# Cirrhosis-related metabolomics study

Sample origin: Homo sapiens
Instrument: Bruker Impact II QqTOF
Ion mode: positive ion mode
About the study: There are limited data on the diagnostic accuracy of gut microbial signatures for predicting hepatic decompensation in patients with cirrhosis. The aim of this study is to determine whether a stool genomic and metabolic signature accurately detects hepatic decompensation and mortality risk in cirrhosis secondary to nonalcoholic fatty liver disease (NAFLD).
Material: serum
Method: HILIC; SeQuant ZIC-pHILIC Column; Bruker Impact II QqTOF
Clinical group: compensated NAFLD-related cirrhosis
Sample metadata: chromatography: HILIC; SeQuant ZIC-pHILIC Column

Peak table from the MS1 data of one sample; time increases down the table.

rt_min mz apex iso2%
23.79 140.069 4.8e2 -
23.80 315.234 7.1e2 -
23.80 305.967 8.0e2 -
23.81 217.038 8.2e2 -
23.82 143.055 5.8e2 -
23.82 175.028 1.0e3 -
23.85 132.102 8.2e2 -
23.86 173.986 6.2e2 -
23.89 128.071 7.6e2 -
23.89 125.072 7.2e2 -
23.92 157.018 1.2e3 -
23.95 172.990 5.4e2 -
23.98 163.019 6.1e2 -
23.98 102.055 5.3e2 -
23.99 158.997 6.2e2 -
23.99 305.966 5.6e2 -
24.00 177.008 6.7e2 -
24.01 132.959 3.5e2 -
24.06 329.211 4.4e2 -
24.08 102.055 4.0e2 -
24.11 140.069 5.6e2 -
24.11 175.028 7.1e2 -
24.13 132.103 6.8e2 -
24.15 125.072 9.2e2 -
24.16 155.975 1.2e3 -
24.16 158.997 8.0e2 -
24.20 143.055 5.2e2 -
24.22 126.055 5.6e2 -
24.23 172.990 5.5e2 -
24.25 140.070 4.3e2 -
24.26 305.967 6.1e2 -
24.27 102.055 4.0e2 -
24.32 177.007 5.9e2 -
24.35 173.986 7.4e2 -
24.36 126.055 5.5e2 -
24.42 163.019 1.0e3 -
24.42 175.028 7.1e2 -
24.42 158.997 5.1e2 -
24.45 305.966 5.1e2 -
24.47 177.008 5.8e2 -
24.52 126.056 7.2e2 -
24.53 143.055 6.2e2 -
24.55 132.102 4.8e2 -
24.62 217.038 5.5e2 -
24.62 305.967 5.9e2 -
24.63 73.065 5.3e2 -
24.64 132.103 5.8e2 -
24.64 126.056 5.0e2 -
24.64 163.021 6.3e2 -
24.64 219.053 5.2e2 -
24.65 172.991 4.7e2 -
24.67 128.071 7.8e2 -
24.69 125.072 7.2e2 -
24.73 177.007 4.3e2 -
24.76 175.028 6.6e2 -
24.82 125.072 8.4e2 -
24.82 217.039 5.6e2 -
24.82 329.211 4.6e2 -
24.83 163.019 7.3e2 -
24.86 132.103 5.2e2 -
24.87 172.991 4.8e2 -
24.88 128.071 7.2e2 -
24.92 329.211 5.1e2 -
24.92 159.051 5.3e2 -
24.93 73.065 3.8e2 -
24.95 173.985 6.2e2 -
25.02 140.069 5.1e2 -
25.02 116.072 6.1e2 -
25.03 221.086 4.7e2 -
25.08 82.026 7.6e2 -
25.10 305.967 4.4e2 -
25.11 173.986 7.6e2 -
25.11 163.019 6.6e2 -
25.12 157.976 3.9e2 -
25.14 72.081 3.7e2 -
25.15 125.071 6.9e2 -
25.23 312.204 4.0e2 -
25.23 128.071 7.1e2 -
25.26 125.072 6.7e2 -
25.26 217.039 6.2e2 -
25.28 315.232 9.3e2 -
25.30 158.997 5.9e2 -
25.31 163.019 8.1e2 -
25.32 82.026 8.6e2 -
25.32 175.029 7.0e2 -
25.33 172.990 5.3e2 -
25.33 191.000 4.5e2 -
25.34 125.071 8.6e2 -
25.36 132.103 4.5e2 -
25.36 201.060 4.9e2 -
25.39 221.087 6.1e2 -
25.42 217.039 5.2e2 -
25.44 219.071 3.4e2 -
25.47 172.990 6.4e2 -
25.47 158.997 5.4e2 -
25.47 203.076 8.8e2 -
25.49 305.969 4.8e2 -
25.50 175.029 5.1e2 -
25.50 173.987 4.6e2 -
25.50 132.103 5.8e2 -
25.51 217.041 4.7e2 -
25.53 116.986 6.3e2 -
25.57 126.055 8.6e2 -
25.59 128.071 7.4e2 -
25.64 173.985 7.2e2 -
25.64 132.103 5.0e2 -
25.64 201.061 6.2e2 -
25.64 177.007 5.1e2 -
25.65 305.966 4.5e2 -
25.68 163.019 5.3e2 -
25.69 219.071 5.8e2 -
25.71 82.026 1.3e3 -
25.72 128.071 6.1e2 -
25.73 221.087 8.4e2 -
25.74 175.028 5.3e2 -
25.74 217.037 4.9e2 -
25.75 217.039 4.5e2 -
25.82 132.102 6.9e2 -
25.82 163.019 5.4e2 -
25.83 158.998 6.1e2 -
25.85 126.055 4.0e2 -
25.86 173.987 7.5e2 -
25.86 305.967 4.2e2 -
25.86 141.041 5.4e2 -
25.87 116.071 4.4e2 -
25.88 219.072 6.2e2 -
25.90 81.031 9.9e2 -
25.91 175.029 4.7e2 -
25.92 157.018 8.2e2 -
25.92 163.019 5.4e2 -
25.93 217.038 5.8e2 -
25.94 158.998 6.0e2 -
25.96 82.026 7.7e2 -
25.98 128.071 6.3e2 -
25.99 173.985 4.6e2 -
26.00 72.081 5.0e2 -
26.05 217.040 5.6e2 -
26.06 172.991 5.1e2 -
26.07 132.959 5.0e2 -
26.08 141.040 6.7e2 -
26.09 173.986 8.2e2 -
26.09 163.019 6.1e2 -
26.10 158.997 5.4e2 -
26.16 82.027 6.2e2 -
26.16 172.990 4.9e2 -
26.16 203.076 1.1e3 -
26.21 217.039 7.0e2 -
26.22 125.071 6.5e2 -
26.22 132.103 8.1e2 -
26.23 73.065 5.0e2 -
26.24 175.028 4.9e2 -
26.24 163.019 4.7e2 -
26.24 305.967 4.2e2 -
26.25 104.992 8.0e2 -
26.26 143.055 1.3e3 -
26.30 141.040 6.9e2 -
26.33 128.071 7.3e2 -
26.37 158.998 5.1e2 -
26.38 172.990 6.6e2 -
26.39 128.071 7.4e2 -
26.39 163.019 6.4e2 -
26.39 81.031 8.2e2 -
26.41 177.007 5.3e2 -
26.42 104.993 7.5e2 -
26.45 175.028 5.9e2 -
26.46 173.985 8.2e2 -
26.50 157.018 9.0e2 -
26.50 73.065 5.5e2 -
26.52 125.072 5.5e2 -
26.52 102.055 5.0e2 -
26.55 172.990 5.8e2 -
26.55 191.000 5.3e2 -
26.55 201.061 6.6e2 -
26.55 219.072 6.0e2 -
26.55 132.103 4.4e2 -
26.57 141.041 7.7e2 -
26.63 125.072 7.6e2 -
26.63 219.071 5.1e2 -
26.63 201.097 6.1e2 -
26.64 175.028 6.0e2 -
26.65 217.040 5.4e2 -
26.65 201.059 5.3e2 -
26.69 73.065 5.7e2 -
26.70 161.031 4.2e2 -
26.71 203.077 1.0e3 -
26.72 126.055 6.3e2 -
26.74 140.070 4.2e2 -
26.75 163.019 6.0e2 -
26.76 305.966 4.8e2 -
26.76 125.072 6.3e2 -
26.77 158.997 6.5e2 -
26.77 172.990 6.4e2 -
26.80 219.072 6.4e2 -
26.81 311.200 1.3e3 -
26.82 175.029 4.9e2 -
26.85 141.040 7.2e2 -
26.86 128.072 7.9e2 -
26.86 172.990 5.6e2 -
26.87 82.026 9.7e2 -
26.89 217.039 7.1e2 -
